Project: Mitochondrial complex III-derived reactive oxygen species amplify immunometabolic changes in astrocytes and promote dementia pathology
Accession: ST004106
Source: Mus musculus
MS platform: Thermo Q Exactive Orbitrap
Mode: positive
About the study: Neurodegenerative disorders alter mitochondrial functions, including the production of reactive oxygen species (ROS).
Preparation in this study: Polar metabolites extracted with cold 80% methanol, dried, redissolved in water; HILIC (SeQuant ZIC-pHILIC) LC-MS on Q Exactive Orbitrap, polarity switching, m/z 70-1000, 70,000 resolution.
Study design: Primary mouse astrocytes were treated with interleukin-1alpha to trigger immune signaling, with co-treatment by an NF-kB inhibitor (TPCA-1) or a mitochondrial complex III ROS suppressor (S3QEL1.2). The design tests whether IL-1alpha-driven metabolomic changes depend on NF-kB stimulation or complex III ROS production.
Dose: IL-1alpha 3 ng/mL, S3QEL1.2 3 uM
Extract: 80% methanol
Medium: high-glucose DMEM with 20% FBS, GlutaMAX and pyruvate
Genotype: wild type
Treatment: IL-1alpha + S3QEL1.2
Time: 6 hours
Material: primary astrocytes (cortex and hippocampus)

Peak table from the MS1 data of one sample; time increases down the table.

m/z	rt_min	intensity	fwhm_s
255.097	13.11	3.4e4	65
605.979	13.13	1.9e5	18
199.180	13.13	6.4e4	36
408.106	13.13	3.7e4	9
943.860	13.13	3.6e4	28
823.901	13.15	1.6e5	22
126.066	13.15	5.3e4	283
736.575	13.15	4.0e4	23
828.088	13.15	3.3e4	21
589.992	13.17	1.9e5	16
353.119	13.17	1.2e5	12
811.603	13.17	8.1e4	30
808.584	13.17	8.0e4	25
649.930	13.17	6.5e4	26
545.958	13.17	5.9e4	25
351.068	13.17	5.7e4	23
181.028	13.17	5.5e4	17
303.047	13.17	5.5e4	33
259.113	13.17	4.4e4	36
207.081	13.17	4.1e4	16
663.993	13.17	3.7e4	10
763.597	13.17	3.5e4	33
222.055	13.17	3.4e4	18
621.319	13.17	3.3e4	21
546.998	13.19	4.7e5	15
301.152	13.19	1.7e5	15
703.573	13.19	1.3e5	27
333.057	13.19	7.4e4	21
709.933	13.19	7.2e4	12
706.537	13.19	5.1e4	28
102.066	13.19	3.5e4	109
813.683	13.21	1.5e5	28
589.009	13.21	1.4e5	11
786.599	13.21	1.1e5	31
366.096	13.21	9.4e4	16
551.951	13.21	7.9e4	17
124.024	13.21	7.4e4	20
244.033	13.21	6.6e4	21
608.003	13.21	5.7e4	16
710.220	13.21	5.6e4	20
410.014	13.21	3.8e4	10
250.093	13.21	3.4e4	6
194.084	13.23	3.9e5	38
183.061	13.23	1.7e5	22
508.042	13.23	1.2e5	16
668.974	13.23	5.7e4	17
710.363	13.23	4.6e4	11
703.955	13.23	3.6e4	13
734.568	13.25	3.4e5	30
166.051	13.25	1.8e5	23
225.072	13.25	1.7e5	30
631.019	13.25	1.3e5	13
398.068	13.25	1.1e5	12
326.108	13.25	1.1e5	13
291.118	13.25	9.6e4	11
507.972	13.25	9.3e4	15
348.070	13.25	8.7e4	18
148.097	13.25	7.7e4	196
710.076	13.25	7.3e4	13
759.636	13.25	6.0e4	25
709.790	13.25	5.7e4	16
137.059	13.25	4.4e4	20
375.223	13.25	4.4e4	12
360.140	13.25	3.9e4	15
224.088	13.25	3.5e4	27
268.103	13.25	3.5e4	34
825.900	13.25	3.3e4	12
213.065	13.25	3.3e4	62
761.587	13.27	3.7e5	30
239.139	13.27	2.4e5	190
810.599	13.27	1.7e5	28
788.615	13.27	1.6e5	31
731.605	13.27	1.3e5	27
732.553	13.27	1.1e5	28
782.568	13.27	8.7e4	30
704.577	13.27	6.8e4	26
812.612	13.27	5.8e4	28
241.154	13.27	5.4e4	184
787.666	13.27	5.2e4	23
784.582	13.27	4.8e4	26
364.065	13.27	3.2e4	12
262.050	13.27	3.2e4	24
567.062	13.29	2.1e5	16
97.028	13.29	5.0e4	12
170.092	13.29	4.6e4	71
298.114	13.29	4.2e4	11
838.630	13.29	3.6e4	23
774.598	13.29	3.4e4	35
746.568	13.29	3.4e4	43
811.667	13.29	3.2e4	22
785.651	13.29	3.2e4	22
127.039	13.31	1.8e5	16
912.004	13.31	1.1e5	17
814.686	13.31	7.7e4	30
758.568	13.31	5.4e4	32
207.005	13.31	5.0e4	14
278.063	13.33	3.0e5	14
243.026	13.33	2.1e5	12
225.016	13.33	1.6e5	14
665.038	13.33	9.3e4	15
768.031	13.33	7.5e4	13
732.607	13.33	5.9e4	25
836.614	13.33	4.0e4	26
284.052	13.33	3.7e4	11
240.142	13.33	3.6e4	185
589.044	13.35	3.4e5	16
205.154	13.35	3.4e5	22
309.165	13.35	1.0e5	24
334.124	13.35	4.7e4	16
538.083	13.35	3.9e4	12
380.166	13.35	3.5e4	20
283.018	13.39	1.6e5	24
155.118	13.39	3.6e4	132
529.986	13.41	3.6e5	15
611.025	13.41	6.0e4	16
502.986	13.41	3.6e4	21
195.005	13.43	3.5e4	41
744.082	13.45	2.4e5	14
426.991	13.45	1.5e5	14
185.128	13.45	3.4e4	25
551.968	13.48	3.5e4	15
158.922	13.50	4.9e4	18
460.837	13.50	3.7e4	14
299.085	13.50	3.2e4	8
414.884	13.52	2.0e5	21
240.925	13.52	1.6e5	16
438.842	13.52	1.2e5	15
336.894	13.52	1.2e5	16
416.860	13.52	9.5e4	16
379.915	13.52	6.5e4	20
460.823	13.52	5.5e4	14
438.855	13.52	4.8e4	19
360.883	13.52	4.7e4	15
118.082	13.52	4.5e4	46
433.886	13.52	4.5e4	16
460.867	13.52	4.4e4	15
478.835	13.52	4.0e4	19
458.847	13.52	3.2e4	13
540.833	13.52	3.2e4	18
103.086	13.54	2.9e5	296
183.974	13.54	1.1e5	20
262.906	13.54	1.1e5	16
645.130	13.54	4.3e4	16
353.920	13.54	4.1e4	16
142.948	13.56	3.3e5	20
134.045	13.56	2.0e5	14
416.872	13.56	1.5e5	20
358.875	13.56	1.2e5	16
436.865	13.56	8.9e4	18
380.857	13.58	1.1e5	16
338.901	13.58	3.9e4	18
176.037	13.60	2.9e5	15
177.050	13.60	2.5e5	13
199.032	13.60	9.1e4	11
375.114	13.60	3.3e4	18
627.200	13.62	1.0e5	15
402.977	13.62	4.5e4	11
261.037	13.65	5.0e5	14
295.996	13.65	1.4e5	14
263.087	13.67	1.9e5	13
369.249	13.67	8.2e4	28
426.007	13.67	6.5e4	15
179.128	13.69	5.8e4	32
949.045	13.69	3.9e4	10
139.086	13.69	3.6e4	272
404.025	13.71	4.1e5	15
367.100	13.73	4.4e4	11
340.080	13.75	1.0e5	14
657.122	13.75	8.3e4	18
733.104	13.75	5.8e4	14
613.117	13.75	5.2e4	11
323.078	13.75	4.2e4	16
276.118	13.75	4.1e4	12
158.165	13.75	3.7e4	35
319.113	13.75	3.4e4	13
298.187	13.77	1.6e5	13
248.142	13.77	1.1e5	18
324.086	13.77	6.3e4	12
129.102	13.77	5.3e4	30
484.116	13.77	3.5e4	13
366.096	13.79	3.6e5	10
147.113	13.79	2.6e5	18
310.086	13.79	2.6e5	16
307.584	13.79	1.1e5	16
249.071	13.79	9.3e4	13
306.075	13.79	6.5e4	14
651.114	13.79	6.1e4	15
308.108	13.79	4.6e4	13
70.570	13.79	4.4e4	11
274.103	13.79	3.7e4	13
192.050	13.81	2.9e5	11
357.249	13.81	2.5e5	25
248.076	13.81	1.8e5	21
821.133	13.81	7.7e4	13
843.114	13.81	4.3e4	14
799.151	13.83	1.3e5	11
304.024	13.83	1.2e5	13
588.073	13.83	6.3e4	18
228.026	13.85	1.9e5	13
204.027	13.87	3.1e5	14
